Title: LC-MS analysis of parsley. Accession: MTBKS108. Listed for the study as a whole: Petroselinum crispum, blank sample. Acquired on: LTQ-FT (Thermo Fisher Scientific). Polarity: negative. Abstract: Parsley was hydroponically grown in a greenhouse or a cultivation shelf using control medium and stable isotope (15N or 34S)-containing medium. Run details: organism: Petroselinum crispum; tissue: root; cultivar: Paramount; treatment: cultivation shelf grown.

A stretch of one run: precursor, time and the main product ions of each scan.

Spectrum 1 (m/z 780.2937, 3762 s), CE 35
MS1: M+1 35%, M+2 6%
INTENSE, 30-100%: m/z 486.1859,487.2671,504.2269,505.3336,729.4064,736.2749,737.4782,762.3748,763.3183
MODERATE, 5-30%: m/z 254.0226,255.1848,272.1185,375.2711,408.1782,417.2822,424.2385,442.3119,443.2906,452.2419,453.2094,468.1692,469.2145,470.1854,471.3397,520.1889,549.3183,618.3589,651.3083,652.3001,685.2987,702.3613,703.3389,719.4509,728.2976,746.3710,747.4470

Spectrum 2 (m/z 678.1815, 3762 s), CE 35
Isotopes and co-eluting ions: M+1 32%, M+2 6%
INTENSE, 30-100%: m/z 306.1324,660.2501
MODERATE, 5-30%: m/z 254.1480,288.0565,303.2100,371.1294,405.2174,549.2458,585.3013,588.3284,598.2766,615.9054,634.2432
FAINT, 0-5%: m/z 272.1774,358.1646,419.9076,546.0908,599.4113,617.2372,661.1873

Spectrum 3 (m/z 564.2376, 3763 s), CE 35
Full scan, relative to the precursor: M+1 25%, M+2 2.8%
INTENSE, 30-100%: m/z 306.1216
MODERATE, 5-30%: m/z 254.1876,270.0620,272.1097,288.1938
FAINT, 0-5%: m/z 210.1699,269.1680,546.2601

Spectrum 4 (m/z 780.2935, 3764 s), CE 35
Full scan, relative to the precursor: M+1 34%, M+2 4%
INTENSE, 30-100%: m/z 486.1874,504.2001,728.2877,736.4388,746.3329,762.2618
MODERATE, 5-30%: m/z 231.0638,254.1691,288.1337,323.1704,375.1679,383.2623,390.2086,408.2121,417.2318,424.2324,434.1349,442.2662,452.2861,460.1843,468.3195,470.1654,520.2498,530.3013,538.2915,548.3324,617.3215,651.4418,684.4513,702.3536,718.3088
FAINT, 0-5%: m/z 279.1887,341.1153,378.1780,556.3182,650.7014

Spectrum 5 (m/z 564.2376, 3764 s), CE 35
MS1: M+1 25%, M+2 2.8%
INTENSE, 30-100%: m/z 306.0984,307.1950
MODERATE, 5-30%: m/z 254.0522,269.2355,272.1549,288.1911,289.1736,469.4000,503.1578,546.2808,547.3366
FAINT, 0-5%: m/z 179.1241,210.0997,216.8126,255.1832,270.1472,273.0711,518.2064,521.2803

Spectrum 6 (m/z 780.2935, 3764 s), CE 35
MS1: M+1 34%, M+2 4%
INTENSE, 30-100%: m/z 486.1938,487.3062,504.2267,505.2114,736.3961,737.3417,747.4222,762.5052,763.4017
MODERATE, 5-30%: m/z 254.1740,288.1949,341.2675,357.2642,375.1252,378.2869,383.2764,417.2643,418.2557,442.1464,443.2261,452.2007,453.2449,468.2137,530.2836,548.2874,549.2719,617.4263,618.4135,651.2915,652.4106,685.4269,702.2125,703.4099,719.4071,729.3853,746.4116

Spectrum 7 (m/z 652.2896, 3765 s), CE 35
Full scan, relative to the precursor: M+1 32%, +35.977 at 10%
INTENSE, 30-100%: m/z 394.2479
MODERATE, 5-30%: m/z 216.0161,342.1485,360.1154,376.1877
FAINT, 0-5%: m/z 634.3328

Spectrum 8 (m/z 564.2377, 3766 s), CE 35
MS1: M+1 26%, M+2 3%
INTENSE, 30-100%: m/z 306.0790
MODERATE, 5-30%: m/z 254.1740,270.1420,272.2130,288.0894,546.3565
FAINT, 0-5%: m/z 178.9934,269.1558

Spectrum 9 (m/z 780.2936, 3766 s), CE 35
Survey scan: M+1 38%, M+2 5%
INTENSE, 30-100%: m/z 486.1902,504.2034,736.3480,746.3195,762.3220
MODERATE, 5-30%: m/z 254.1225,288.0979,323.2611,341.3262,375.1042,378.2803,383.2130,390.2854,408.2886,416.3699,417.1855,424.0907,442.2471,452.3226,460.2931,468.2333,470.2721,530.2404,538.1852,548.2231,617.2950,651.2729,684.2734,694.5457,702.3468,718.2401,728.3398
FAINT, 0-5%: m/z 306.0758,434.1196,710.4975,744.4108

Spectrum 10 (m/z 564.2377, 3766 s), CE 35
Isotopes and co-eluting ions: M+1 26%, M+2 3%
INTENSE, 30-100%: m/z 306.0760,307.0765
MODERATE, 5-30%: m/z 254.0524,255.1543,272.2525,273.1978,288.2882,469.3175,503.3560,547.3989
FAINT, 0-5%: m/z 269.0398,269.9760,271.0720,289.1757,433.2124,487.3376,521.3375,546.5710

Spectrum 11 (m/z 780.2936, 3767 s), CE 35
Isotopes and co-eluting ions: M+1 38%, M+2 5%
INTENSE, 30-100%: m/z 486.2063,504.2535,505.3333,736.3813,737.3732,747.2722,762.2999,763.3726
MODERATE, 5-30%: m/z 254.0698,288.2607,323.1741,375.1736,378.2066,408.2842,417.2036,418.3102,435.1917,442.2864,443.2331,452.2153,468.1564,470.1210,487.1741,548.2401,617.3244,618.3962,651.4299,652.4889,684.3627,685.3673,702.3146,703.4579,718.2952,728.4280,729.3210,746.3359

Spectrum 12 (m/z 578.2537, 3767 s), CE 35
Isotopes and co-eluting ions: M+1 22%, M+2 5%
INTENSE, 30-100%: m/z 320.0518,534.3828,560.2710
MODERATE, 5-30%: m/z 286.1011,302.3079,337.3265,361.2083,364.2879,372.2321,406.3674,424.1735,426.2953,440.7593,482.1993,498.2982,500.4502,516.3381,522.4177,526.4642,544.1567
FAINT, 0-5%: m/z 230.9558,232.1745,288.1691,305.2597,330.9274,345.9360,388.2420,404.3077,416.4346,432.1962,449.9821,490.4701,493.7857,502.4008,518.2430,536.9996

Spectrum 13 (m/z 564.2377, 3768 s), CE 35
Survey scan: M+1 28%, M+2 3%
INTENSE, 30-100%: m/z 306.0935
MODERATE, 5-30%: m/z 254.1132,270.1969,272.2101
FAINT, 0-5%: m/z 179.0869,269.1168,288.1197,485.2986,546.3810

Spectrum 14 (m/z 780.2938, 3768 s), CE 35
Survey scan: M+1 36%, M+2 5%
INTENSE, 30-100%: m/z 486.1924,504.2919,736.2869,762.2983
MODERATE, 5-30%: m/z 254.1159,323.1604,341.0810,375.2576,383.2115,390.1958,408.2853,416.5121,417.2722,424.2435,434.0617,442.1600,452.2729,460.3403,468.2575,470.1522,530.2819,538.2742,548.2780,617.3732,651.3487,684.3864,702.3946,718.2988,728.3682,746.3110
FAINT, 0-5%: m/z 365.1510,378.2119,385.2985,399.1600,556.1281,628.3460

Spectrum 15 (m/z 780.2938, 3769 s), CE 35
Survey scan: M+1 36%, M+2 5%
INTENSE, 30-100%: m/z 486.2026,487.1599,504.2717,505.3400,736.3508,737.4163,747.3851,762.4926,763.3360
MODERATE, 5-30%: m/z 254.0713,323.1782,375.1729,383.3202,417.3101,418.3433,419.3369,442.2156,443.3396,452.2617,468.1639,470.2436,471.5298,538.2557,548.2346,549.2889,556.2208,617.3764,618.4114,651.3527,652.4119,702.4343,703.4144,717.9302,728.3677,729.3192,746.3845

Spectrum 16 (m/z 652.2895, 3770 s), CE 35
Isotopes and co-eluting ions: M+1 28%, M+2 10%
INTENSE, 30-100%: m/z 394.2565
MODERATE, 5-30%: m/z 342.1742,360.2269
FAINT, 0-5%: m/z 216.1793,376.2017,378.2407,608.2669,634.2982

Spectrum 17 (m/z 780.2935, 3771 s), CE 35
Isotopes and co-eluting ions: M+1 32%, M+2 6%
INTENSE, 30-100%: m/z 486.2050,504.1962,736.4481,746.3607,762.3318
MODERATE, 5-30%: m/z 254.1019,272.2109,287.9520,323.1073,341.2048,357.1392,375.3066,383.2235,408.2708,417.3112,442.2039,452.2391,460.1204,468.1953,470.2532,530.2922,538.2993,548.2090,617.3973,651.4791,684.3150,702.4263,718.3280,728.3150,744.3012
FAINT, 0-5%: m/z 231.0651,351.3132,385.2676,434.1976,599.4409,694.4639

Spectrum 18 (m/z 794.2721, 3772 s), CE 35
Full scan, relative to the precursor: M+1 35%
INTENSE, 30-100%: m/z 750.3456,776.3275
MODERATE, 5-30%: m/z 254.0614,323.1563,383.3008,399.3983,408.3398,417.3214,452.1918,470.1250,486.2029,504.1971,665.1934
FAINT, 0-5%: m/z 252.1462,289.1074,360.2001,375.3920,378.2025,424.3242,429.3838,433.2109,434.1561,435.2736,467.2818,472.0916,484.0499,502.1958,521.4256,578.2172,596.4357,642.2860,716.3676,732.3660,758.1198,760.4417

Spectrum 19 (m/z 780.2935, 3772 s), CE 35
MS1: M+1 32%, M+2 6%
INTENSE, 30-100%: m/z 486.1628,487.1922,504.1984,505.2518,729.2462,736.5259,737.4306,747.3771,762.3316,763.3299
MODERATE, 5-30%: m/z 254.1644,255.0673,323.2849,375.1636,416.4271,417.3401,418.3580,424.2899,435.4774,442.1663,443.2311,452.2560,460.1610,473.2336,531.3994,539.3461,549.2768,617.6288,618.2763,651.4543,652.3815,685.5427,703.3970,728.1533,735.5955,749.8307

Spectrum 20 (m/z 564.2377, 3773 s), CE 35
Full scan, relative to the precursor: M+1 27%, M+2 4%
INTENSE, 30-100%: m/z 306.0943
MODERATE, 5-30%: m/z 254.0419,269.1792,270.1738,272.1889,288.0357
FAINT, 0-5%: m/z 179.0274,546.3537

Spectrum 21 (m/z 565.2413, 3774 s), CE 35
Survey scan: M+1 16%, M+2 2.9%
INTENSE, 30-100%: m/z 306.0546,307.1093,503.2122
MODERATE, 5-30%: m/z 254.1826,255.0893,269.1171,270.1590,272.1622,273.0703,469.4545,521.3022,545.4636,547.2914
FAINT, 0-5%: m/z 179.0348,210.1759,271.1473,288.1558,289.0667,333.1158,337.0588,485.2802,519.0309,527.5623,531.2722

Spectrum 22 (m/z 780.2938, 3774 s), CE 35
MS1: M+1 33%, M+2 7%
INTENSE, 30-100%: m/z 486.2360,504.1817,736.4142,746.3557,762.2991
MODERATE, 5-30%: m/z 254.1240,288.0419,323.1827,341.0724,375.2498,378.0369,390.2867,408.1895,417.2010,424.2470,442.2915,452.2637,460.3043,468.1564,470.3398,514.5809,530.3199,555.9542,617.3755,651.4034,684.3425,694.4257,702.2582,718.3314,728.2870,744.1495
FAINT, 0-5%: m/z 272.0836,416.4947,419.1674,548.3966,564.1148

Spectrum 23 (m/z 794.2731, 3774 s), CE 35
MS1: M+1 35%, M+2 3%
INTENSE, 30-100%: m/z 750.4007,776.4222
MODERATE, 5-30%: m/z 323.2445,341.2548,442.1052,452.3157,470.3315,484.2404,486.2570,502.1595,504.1923,665.2652,732.4315,775.8066
FAINT, 0-5%: m/z 252.1287,254.2327,287.9875,289.2452,346.0843,375.1509,383.2657,408.2427,417.0893,433.2699,451.6619,458.2893,466.8163,468.2645,520.2686,578.2210,596.3371,698.3532,716.3365,748.5352,758.0084,760.4585

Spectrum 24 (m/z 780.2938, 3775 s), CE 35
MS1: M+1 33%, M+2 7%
INTENSE, 30-100%: m/z 486.4639,487.2232,504.2587,505.2381,737.3464,747.3257,763.3675
MODERATE, 5-30%: m/z 254.1666,346.3986,375.0989,383.2802,385.3264,408.3544,417.3484,418.3383,425.2233,443.2604,447.2826,453.2513,460.2966,464.0250,471.2258,539.3310,549.0922,582.1848,587.5796,617.4335,618.6713,651.4672,652.3480,659.5616,703.4538,711.4442,719.4197,729.3200,762.4536

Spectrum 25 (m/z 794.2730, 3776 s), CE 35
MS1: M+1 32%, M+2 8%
INTENSE, 30-100%: m/z 750.2394,776.2345
MODERATE, 5-30%: m/z 323.1954,452.2185,470.3008,486.3508,502.1672,504.2932,665.2007,732.2939
FAINT, 0-5%: m/z 254.0835,341.2467,375.2210,383.2643,406.1229,417.1711,442.3335,454.3264,484.1749,520.3549,578.1362,596.1894,698.0776,716.3793,742.2613,760.3276

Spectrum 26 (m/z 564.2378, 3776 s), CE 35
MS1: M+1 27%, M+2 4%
INTENSE, 30-100%: m/z 306.1193,307.2015
MODERATE, 5-30%: m/z 179.0622,253.9833,255.2880,269.0531,271.3290,272.1732,273.0982,288.1587,433.1550,469.3415,485.1807,503.2016,521.4374,547.2255
FAINT, 0-5%: m/z 180.0861,270.0671,288.9937,337.2861,479.3991,487.4694,519.2548,529.2883

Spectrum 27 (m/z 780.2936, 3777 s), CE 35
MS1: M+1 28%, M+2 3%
INTENSE, 30-100%: m/z 486.2208,504.2021,736.4456,762.4479
MODERATE, 5-30%: m/z 254.1515,321.1728,323.1523,341.3115,375.2806,383.2548,390.2446,417.2112,426.3450,442.2921,452.3001,460.3351,468.1389,470.2954,520.3419,530.3146,538.4055,614.4734,617.2598,651.2414,684.4924,702.4391,718.3842,728.3993,746.3980
FAINT, 0-5%: m/z 272.2169,287.9843,399.4053,548.1513,641.3010,666.5110,712.2142

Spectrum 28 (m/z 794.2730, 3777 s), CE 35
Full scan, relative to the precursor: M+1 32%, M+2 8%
INTENSE, 30-100%: m/z 751.3975,776.2603,777.3903
MODERATE, 5-30%: m/z 252.1382,254.0629,291.1091,323.1403,341.1000,383.2394,409.2737,417.3323,452.2408,453.0274,467.0089,470.1613,484.2727,486.2841,487.3712,502.3942,503.4158,504.3599,505.3458,537.2991,606.9849,665.2036,666.2314,717.5493,750.5748
FAINT, 0-5%: m/z 255.1182,324.1269,346.1566,440.2190,471.2260,545.1849,596.2974,759.1451

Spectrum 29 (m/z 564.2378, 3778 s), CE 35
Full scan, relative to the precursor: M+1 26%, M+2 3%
INTENSE, 30-100%: m/z 306.1643
MODERATE, 5-30%: m/z 254.1443,269.1037,270.0810,272.1673,288.1884
FAINT, 0-5%: m/z 179.0391,210.1062,432.2968,520.1984,546.2843

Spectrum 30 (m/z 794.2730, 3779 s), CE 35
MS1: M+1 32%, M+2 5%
INTENSE, 30-100%: m/z 750.3664,776.2725
MODERATE, 5-30%: m/z 323.2909,452.2319,484.2328,504.2776,665.1640
FAINT, 0-5%: m/z 254.2094,320.9532,341.2783,383.1890,417.0555,426.3414,433.1645,470.2171,486.2751,502.2454,578.1240,596.3520,698.4940,714.3167,716.3218,732.4201,760.4159
